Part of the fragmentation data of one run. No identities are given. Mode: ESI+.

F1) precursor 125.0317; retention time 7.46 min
strong (>30%): 124.0860 125.0858

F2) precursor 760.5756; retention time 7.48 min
strong (>30%): 117.0928 389.2681 760.5747
medium (5-30%): 107.9676 113.1343 134.0976 135.1078 141.0691 158.9623 221.1354 241.2497 298.8019 327.2019 407.8685 470.7061 470.7924 472.8305 480.9181 495.1777 561.0126 600.9890 618.7654 669.8673 740.8302 745.5668 756.8618 758.2953
weak (<5%): 492.8403

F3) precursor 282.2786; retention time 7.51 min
strong (>30%): 157.0482 215.9952 221.0940 247.2114

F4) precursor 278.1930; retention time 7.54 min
strong (>30%): 93.0674 102.0081 105.0679 107.0688 141.0667 190.0836 205.0923 218.1067 229.9662 233.1334 242.0778 278.1905
medium (5-30%): 138.9051 149.0194

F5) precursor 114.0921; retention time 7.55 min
strong (>30%): 114.0920
medium (5-30%): 111.5098

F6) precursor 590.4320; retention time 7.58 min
strong (>30%): 209.0229 236.9003 256.1584 364.8554 391.7391 440.7112 459.0777 482.3754 501.8177 515.9978 586.8235 590.4276
medium (5-30%): 335.0444 336.8809 413.1490 458.8435 460.4119 482.5238 519.2543 551.1448 586.6838 587.1558 587.8160 588.2691 588.5054

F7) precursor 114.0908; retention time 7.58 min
strong (>30%): 114.0921
medium (5-30%): 90.4567

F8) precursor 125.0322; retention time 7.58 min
strong (>30%): 123.8830 124.0357 124.0882 125.0362 125.0819

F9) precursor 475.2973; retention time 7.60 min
strong (>30%): 251.0462 307.1055 363.1731 419.2382 475.2905
medium (5-30%): 138.9076 207.0160 218.9445 252.0497 253.8222 268.0597 277.8931 308.1163 325.1122 327.1194 327.2525 332.9483 337.2387 350.7438 364.1778 372.1329 393.3069 417.1470 417.2120 420.2404 444.0816 460.3311 473.3281

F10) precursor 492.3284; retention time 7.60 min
strong (>30%): 171.1377 251.0501 252.0532 363.1680 364.1803 419.2292 475.2911 476.2903 477.3189
medium (5-30%): 184.8907 208.9109 212.1994 214.9507 226.9527 274.8823 288.9299 291.3001 295.0648 307.1082 363.1981 407.2507 417.7766 420.2385 433.3970 477.2910 478.7716 479.3894 481.0754

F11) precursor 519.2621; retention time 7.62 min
strong (>30%): 519.2654
medium (5-30%): 200.0169 222.8772 232.8453 257.0310 291.9519 326.1313 363.1652 379.2805 396.8947 402.1237 407.7723 458.2902 476.3039 484.1716 517.1636 517.3400
weak (<5%): 453.3584

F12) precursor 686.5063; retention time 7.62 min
strong (>30%): 97.1013 107.0072 133.0247 133.0843 171.1064 183.2128 281.2568 288.9298 365.1442 425.2863 448.7479 484.8630 520.2681 535.2303 565.9630 568.1927 569.1978 596.2276 617.3226 634.6309 645.6054 669.1732 669.5178 673.1800 684.5648
medium (5-30%): 519.2542 519.2719 624.9872

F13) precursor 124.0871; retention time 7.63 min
strong (>30%): 124.0851
medium (5-30%): 84.7489

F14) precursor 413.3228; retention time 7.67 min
strong (>30%): 413.3189
medium (5-30%): 214.1236 216.9194 220.9433 313.0359 347.8567 351.0526

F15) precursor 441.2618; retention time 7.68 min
strong (>30%): 441.2595
medium (5-30%): 90.9755 304.9291 305.0506 306.8797 357.2441 422.0741 425.3190 434.4900 438.4944 438.7227 439.5226
weak (<5%): 203.8446

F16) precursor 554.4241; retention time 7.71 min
strong (>30%): 177.1183 222.9571 509.3959 511.4018 511.4917 551.7001 554.4290
medium (5-30%): 133.0838 226.9465 271.2586 276.8730 309.2383 327.2378 377.3238 381.2301 420.9311 447.8048 491.1337 497.2633 510.4132 528.9934 531.0025 536.9975 537.4133 548.0593 552.4194 552.5455

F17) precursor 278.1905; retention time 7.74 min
strong (>30%): 82.0242 92.0576 117.0708 278.1913
medium (5-30%): 149.0220 189.0656 191.0828 201.1629 206.1045 210.9213 217.0865 218.1099 222.9751 224.8760 253.8602 254.9509
weak (<5%): 179.0764

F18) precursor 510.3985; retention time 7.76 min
strong (>30%): 133.0867 242.8551 463.8225 466.3747 510.4030
medium (5-30%): 139.9170 184.2179 198.0818 205.0984 248.9996 268.8545 271.2720 281.9141 283.1793 306.9008 382.3260 395.2332 401.7334 421.3559 450.7212 465.3825 469.3748 470.4004 472.3383 493.4059 494.3778 495.3861 496.4043

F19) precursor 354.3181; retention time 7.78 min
strong (>30%): 77.0009 90.9735 117.0756 118.0758 125.1363 133.1163 202.1056 217.0892 218.9237 288.9161 304.0306 330.2872 331.3065 332.3099 335.7724 338.2541 354.3226
medium (5-30%): 80.9599 113.0751 150.0112 331.4045 349.3152

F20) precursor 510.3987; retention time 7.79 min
strong (>30%): 131.0669 248.9115 283.2639 295.2148 316.8496 317.9156 325.2163 378.3169 410.0031 469.3786 493.4097 496.9886 510.4044
medium (5-30%): 117.9894 235.9557 236.1054 298.0703 362.1264 365.1439 429.0332 430.4261 465.3826 494.4170 495.4209
weak (<5%): 79.0343

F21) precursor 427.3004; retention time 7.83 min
strong (>30%): 427.3035
medium (5-30%): 184.8849 199.0313 203.1754 232.8969 233.0456 264.9862 290.2560 299.8683 303.9095 328.7357 336.9212 341.7918 358.0413 360.7850 402.2314 402.8098 422.3848 423.9960 425.2803 425.3614

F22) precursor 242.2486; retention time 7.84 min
strong (>30%): 85.1007 219.9812 242.2484
medium (5-30%): 129.9565 143.0952 222.8683

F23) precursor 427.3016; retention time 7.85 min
strong (>30%): 118.9698 161.0042 162.9042 170.9973 209.9784 232.9127 243.1402 343.8126 396.0953 409.2793 410.3015 425.2784 427.3059
medium (5-30%): 226.9528 277.2043 289.9243 342.8070 359.2612 370.2524 370.7996

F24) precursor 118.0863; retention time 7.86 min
strong (>30%): 118.0855
medium (5-30%): 81.2017 86.7796

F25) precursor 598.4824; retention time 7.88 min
strong (>30%): 108.0855 120.9884 133.0844 135.0964 177.1371 184.8931 200.9488 268.9589 273.1974 300.8194 301.2150 309.1898 350.8519 371.2247 372.1906 413.7557 431.0744 433.7697 448.2473 474.8000 518.1817 537.3622 537.5281 554.4405 580.5469 581.4611 583.4484 598.4901

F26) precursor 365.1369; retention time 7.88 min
strong (>30%): 80.9457 91.9909 181.9477 184.8877 278.8318 347.2826 363.2096 365.1368
medium (5-30%): 222.0767 241.1511 253.1418 253.1703 294.9489 309.1373

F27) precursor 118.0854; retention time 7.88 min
strong (>30%): 118.0866
medium (5-30%): 117.5538 118.1624

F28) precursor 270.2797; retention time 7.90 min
strong (>30%): 270.2790
medium (5-30%): 109.1027 116.0434 134.9993 253.2334

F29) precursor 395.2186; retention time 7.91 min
strong (>30%): 147.0097 159.9993 160.9966 169.0454 170.9973 177.0048 190.8960 199.0875 243.2238 286.8420 332.1906 349.1855 351.1795 367.1987 369.1892 370.1949 372.2124 374.1994 390.1867
medium (5-30%): 144.9944 157.0981 193.0168 209.0891 241.1078 313.1628 337.1037 359.7059 368.2010

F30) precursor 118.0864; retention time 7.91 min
strong (>30%): 118.0847
weak (<5%): 85.7861

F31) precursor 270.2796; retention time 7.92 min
strong (>30%): 270.2791
medium (5-30%): 125.1297 130.9828 180.9782 184.8930 208.0470 220.9759 236.0506 240.9411 246.0065 247.2209 250.9293

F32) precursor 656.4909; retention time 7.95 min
strong (>30%): 656.4945
medium (5-30%): 97.0993 221.1472 222.1416 226.9436 267.1067 285.2683 294.8358 310.1899 315.0405 329.0853 339.2567 341.8467 442.3444 460.3777 486.2164 523.7940 562.3459 562.7797 565.8209 621.8500 654.3579
weak (<5%): 480.3864

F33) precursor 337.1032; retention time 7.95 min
strong (>30%): 184.8848 314.8676 337.1049
medium (5-30%): 80.9474 301.9372 333.1222
weak (<5%): 137.0488

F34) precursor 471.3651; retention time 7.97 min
strong (>30%): 471.3664
medium (5-30%): 216.9184 233.9658 236.9645 258.9435 268.9748 292.9919 302.8289 337.1033 370.7646 400.9881 402.9410 429.1319 446.3084 451.2567 469.3770
weak (<5%): 283.3174 288.0989 288.2812 336.9464 358.8012 372.2206 429.2761 432.8297 450.3854 452.3976 468.5476 469.5120

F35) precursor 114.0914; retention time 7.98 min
strong (>30%): 113.9689 114.0917
medium (5-30%): 114.2195

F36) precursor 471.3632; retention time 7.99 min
strong (>30%): 471.3663
medium (5-30%): 180.9113 185.8918 244.9631 267.9294 297.8681 348.3650 359.8680 368.8497 433.1528 453.2822 469.3746
weak (<5%): 221.9966 305.8186 376.2281 435.2779 463.0006 466.8885

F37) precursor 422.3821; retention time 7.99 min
strong (>30%): 89.0573 133.0827 141.0715 195.1233 310.8592 405.3112 405.3594 406.3637
medium (5-30%): 177.1158 184.8849 216.9254 232.0906 298.8571 299.2902 334.2699 357.1729 361.3440 375.0954 379.2457 379.3618 382.3219 397.8022 409.6894 420.3647
weak (<5%): 196.1169

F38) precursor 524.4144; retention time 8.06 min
strong (>30%): 205.1011 479.3922 524.4153
medium (5-30%): 82.9504 177.1105 182.8981 206.1102 276.9394 283.1765 284.1715 311.1922 315.2841 319.9749 344.8083 356.7972 381.3274 382.3297 390.3515 429.0334 470.8055 480.3997 481.0927 481.9040 487.6993 509.4215 515.7586 521.1088 522.5927

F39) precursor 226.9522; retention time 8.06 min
strong (>30%): 80.9438 90.9731 132.9720 143.9680 150.0648 158.9630 161.9681 167.1432 168.0388 180.1340
medium (5-30%): 131.0806 184.9957

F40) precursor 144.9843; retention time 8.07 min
strong (>30%): 103.9529 121.9640

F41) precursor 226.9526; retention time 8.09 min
strong (>30%): 114.9515 115.8506 140.9888 158.9623 165.0806 168.9238 180.0219 184.1152 208.9309
medium (5-30%): 91.0248 150.9574 162.9750

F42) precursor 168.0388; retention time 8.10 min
strong (>30%): 122.1060 125.0829 151.0136 168.0350
medium (5-30%): 133.9296

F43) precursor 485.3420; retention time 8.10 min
strong (>30%): 485.3473
medium (5-30%): 158.9423 218.1479 229.0568 295.1978 297.0691 302.2205 327.2414 345.2328 371.8987 379.0055 386.9378 414.7951 436.6889 467.3609 469.7965 479.0453 482.0042 482.3883 483.3450
weak (<5%): 398.7343

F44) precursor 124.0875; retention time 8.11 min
strong (>30%): 124.0863 124.1030
medium (5-30%): 123.0911 124.0370

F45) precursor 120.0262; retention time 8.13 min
strong (>30%): 88.8774 111.0173

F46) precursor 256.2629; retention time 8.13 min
strong (>30%): 256.2646
medium (5-30%): 77.0046 98.0931 120.0674 139.1140 149.0585 157.0061 187.0321 200.2027 213.1156 221.1564 232.0454

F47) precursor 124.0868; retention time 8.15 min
strong (>30%): 124.0879
medium (5-30%): 108.0669

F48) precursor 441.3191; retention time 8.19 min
strong (>30%): 124.0845 127.1503 226.9556 235.0711 242.8445 319.7403 336.7642 398.7543 412.7209 422.3602 441.3188
medium (5-30%): 223.1622 251.1592 261.8211 269.0728 313.1768 352.7943 383.2398 400.7894 413.3309 425.3028 439.3519
weak (<5%): 270.3264

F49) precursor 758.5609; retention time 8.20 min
strong (>30%): 134.0931 184.8894 186.1197 284.9162 403.6682 438.0448 464.8121 603.0480 758.5591
medium (5-30%): 211.0456 262.9258 287.9172 311.8451 312.2946 319.8116 394.9962 439.6856 480.6833 537.6249 541.7537 544.8026 554.7635 557.4310 565.1597 637.5795 688.7900 702.2691 703.9032

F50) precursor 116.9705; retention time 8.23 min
strong (>30%): 115.6134 116.9726 117.0199

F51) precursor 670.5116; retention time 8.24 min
strong (>30%): 133.0891 670.5061
medium (5-30%): 111.1137 113.0626 117.0888 161.1128 161.1330 184.8878 195.1245 233.1748 242.8429 251.9005 252.1214 302.2056 311.2137 328.2065 410.8496 502.6606 509.4132 531.7598 553.7857 613.7821 643.5874 649.6282 651.6413 667.4268 667.9969 668.4870

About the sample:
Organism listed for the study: Homo sapiens
MS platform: maXis
Preparation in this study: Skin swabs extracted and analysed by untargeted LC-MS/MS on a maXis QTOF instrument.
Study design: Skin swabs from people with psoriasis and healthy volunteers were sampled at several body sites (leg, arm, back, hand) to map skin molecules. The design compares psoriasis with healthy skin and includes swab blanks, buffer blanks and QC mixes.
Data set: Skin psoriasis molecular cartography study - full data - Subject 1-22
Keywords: Skin, Psoriasis
